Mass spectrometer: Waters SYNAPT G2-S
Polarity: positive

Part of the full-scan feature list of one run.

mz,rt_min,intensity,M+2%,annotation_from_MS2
300.108,1.36,2.6e3,-,
156.139,1.36,2.5e3,-,
153.066,1.42,8.5e4,-,
114.066,1.42,2.6e4,-,
326.087,1.42,1.0e4,-,
330.059,1.42,6.6e3,-,
261.097,1.42,5.7e3,-,
181.050,1.42,4.4e3,-,
173.078,1.42,3.2e3,-,
379.085,1.42,2.9e3,-,
144.066,1.50,8.8e3,-,
120.081,1.56,4.7e4,-,
276.144,1.56,3.1e4,-,
343.063,1.56,2.3e4,-,
182.067,1.56,1.4e4,-,
239.100,1.56,1.4e4,-,
257.113,1.56,8.8e3,-,C11H17N2O5+
103.054,1.56,5.5e3,-,
166.050,1.56,4.9e3,-,
167.032,1.56,3.1e3,-,
365.044,1.56,2.8e3,-,
232.063,1.56,2.4e3,-,
260.149,1.63,5.2e4,-,
154.050,1.63,2.2e4,-,
407.115,1.63,1.6e4,-,
203.081,1.63,1.4e4,-,
139.050,1.63,1.0e4,-,
125.024,1.63,6.4e3,-,
175.086,1.63,6.2e3,-,
145.049,1.63,3.3e3,-,
183.051,1.69,1.9e5,-,C6H7N4O3+
155.056,1.69,1.4e4,-,
150.092,1.69,5.2e3,-,
167.057,1.77,8.4e5,-,C6H7N4O2+
110.035,1.77,7.8e4,-,
151.061,1.77,5.3e4,-,C6H7N4O+
262.164,1.77,1.7e4,-,
288.144,1.77,8.6e3,-,
152.032,1.77,6.5e3,-,
165.066,1.77,4.9e3,-,
201.074,1.77,4.0e3,-,
210.075,1.77,2.8e3,-,
367.149,1.83,8.4e4,-,
120.081,1.83,8.1e4,-,C8H10N+
302.159,1.83,7.6e4,-,
247.129,1.83,5.1e4,-,
231.084,1.83,2.7e4,-,
118.086,1.83,1.9e4,-,
184.097,1.83,1.3e4,-,
170.080,1.83,1.1e4,-,
103.054,1.83,9.4e3,-,
247.108,1.83,9.3e3,-,
127.039,1.83,9.3e3,-,
253.117,1.83,7.4e3,-,
169.097,1.83,6.6e3,-,
256.117,1.83,6.5e3,-,
245.063,1.83,6.2e3,-,
164.053,1.83,6.1e3,-,
211.108,1.83,5.8e3,-,
192.103,1.83,5.7e3,-,
163.087,1.83,5.5e3,-,
192.065,1.83,5.3e3,-,
209.092,1.83,5.2e3,-,
269.111,1.83,5.2e3,-,
230.081,1.83,5.0e3,-,
138.091,1.83,4.9e3,-,
204.086,1.83,4.5e3,-,
384.186,1.83,4.0e3,-,
353.084,1.83,4.0e3,-,
251.101,1.83,3.7e3,-,
182.044,1.83,3.6e3,-,
137.071,1.83,3.5e3,-,
100.076,1.83,3.5e3,-,
132.066,1.83,3.1e3,-,
178.123,1.83,3.1e3,-,
303.071,1.83,2.9e3,-,
229.097,1.83,2.9e3,-,
253.068,1.83,2.7e3,-,
212.092,1.83,2.6e3,-,
290.160,1.89,2.0e5,1,
121.028,1.89,1.1e5,-,
197.067,1.89,1.1e5,-,
346.222,1.89,2.5e4,-,
129.055,1.89,2.5e4,-,
227.102,1.89,1.9e4,-,
217.105,1.89,1.5e4,-,
249.085,1.89,1.3e4,-,
148.112,1.89,1.3e4,-,
279.134,1.89,1.1e4,-,
274.165,1.89,1.0e4,-,
150.055,1.89,7.9e3,-,
163.061,1.89,7.9e3,-,
116.071,1.89,7.7e3,-,
164.107,1.89,6.2e3,-,
213.074,1.89,5.8e3,-,
223.095,1.89,5.7e3,-,
224.128,1.89,5.6e3,-,
237.123,1.89,4.8e3,-,
125.071,1.89,4.4e3,-,
311.072,1.89,4.4e3,-,
180.102,1.89,4.1e3,-,
124.076,1.89,4.1e3,-,
178.086,1.89,3.5e3,-,
381.077,1.89,3.5e3,-,
224.091,1.89,3.4e3,-,
240.123,1.89,3.4e3,-,
200.071,1.89,3.1e3,-,
222.112,1.89,2.9e3,-,
107.049,1.89,2.9e3,-,
264.086,1.89,2.7e3,-,
158.097,1.89,2.5e3,-,
181.072,1.97,1.6e6,-,
207.111,1.97,1.4e5,-,
275.110,1.97,6.9e4,-,
126.092,1.97,3.0e4,-,
132.045,1.97,2.2e4,-,
206.044,1.97,2.1e4,-,
201.123,1.97,1.8e4,-,
195.112,1.97,1.5e4,-,
314.159,1.97,1.2e4,-,
174.091,1.97,1.0e4,-,
255.134,1.97,7.1e3,-,
283.128,1.97,6.7e3,-,
229.118,1.97,5.2e3,-,
250.108,1.97,4.7e3,-,
156.077,1.97,4.5e3,-,
238.107,1.97,4.5e3,-,
110.071,1.97,3.9e3,-,
326.159,1.97,3.6e3,-,
194.117,1.97,3.5e3,-,
122.026,1.97,3.5e3,-,
267.133,1.97,3.3e3,-,
152.107,1.97,3.3e3,-,
155.069,1.97,2.9e3,-,
183.113,1.97,2.7e3,-,
244.097,1.97,2.5e3,-,
339.094,1.97,2.5e3,-,
259.079,1.97,2.5e3,-,
188.071,2.03,1.0e6,-,
146.060,2.03,4.5e5,-,C9H8NO+
118.065,2.03,1.3e5,-,
205.097,2.03,7.3e4,-,
151.038,2.03,4.4e4,-,
143.072,2.03,3.8e4,-,
399.125,2.03,3.2e4,-,
281.113,2.03,2.9e4,-,
132.102,2.03,2.9e4,-,
132.081,2.03,2.3e4,-,
302.196,2.03,2.2e4,-,
360.201,2.03,2.1e4,-,
134.060,2.03,1.9e4,-,
115.054,2.03,1.6e4,-,
344.206,2.03,1.5e4,-,
160.076,2.03,9.2e3,-,
139.039,2.03,9.1e3,-,
281.149,2.03,8.5e3,-,
213.123,2.03,8.2e3,-,
196.096,2.03,8.1e3,-,
197.092,2.03,8.0e3,-,
171.063,2.03,7.4e3,-,
215.089,2.03,6.6e3,-,
245.099,2.03,6.5e3,-,
111.044,2.03,6.5e3,-,
190.086,2.03,5.9e3,-,
123.044,2.03,5.7e3,-,
198.112,2.03,5.6e3,-,
277.117,2.03,4.8e3,-,
153.055,2.03,4.8e3,-,
218.081,2.03,4.5e3,-,
108.044,2.03,4.1e3,-,
258.076,2.03,4.0e3,-,
269.150,2.03,3.8e3,-,
167.070,2.03,3.6e3,-,
236.092,2.03,2.8e3,-,
246.074,2.03,2.7e3,-,
154.086,2.03,2.6e3,-,
147.044,2.11,8.0e4,-,
316.175,2.11,6.2e4,-,
166.086,2.11,3.6e4,-,
395.094,2.11,2.7e4,-,
185.080,2.11,2.5e4,-,
211.058,2.11,2.1e4,-,
127.039,2.11,1.8e4,-,
209.128,2.11,1.6e4,-,
162.055,2.11,1.6e4,-,
235.108,2.11,1.4e4,-,
319.136,2.11,1.3e4,-,
137.060,2.11,1.1e4,-,
273.094,2.11,1.0e4,-,
165.054,2.11,9.7e3,-,
210.112,2.11,9.7e3,-,
122.060,2.11,7.7e3,-,
278.103,2.11,6.0e3,-,
180.065,2.11,5.3e3,-,
261.123,2.11,4.8e3,-,
232.096,2.11,4.3e3,-,
279.097,2.11,4.2e3,-,
222.075,2.11,4.1e3,-,
371.094,2.11,4.0e3,-,
206.081,2.11,3.7e3,-,
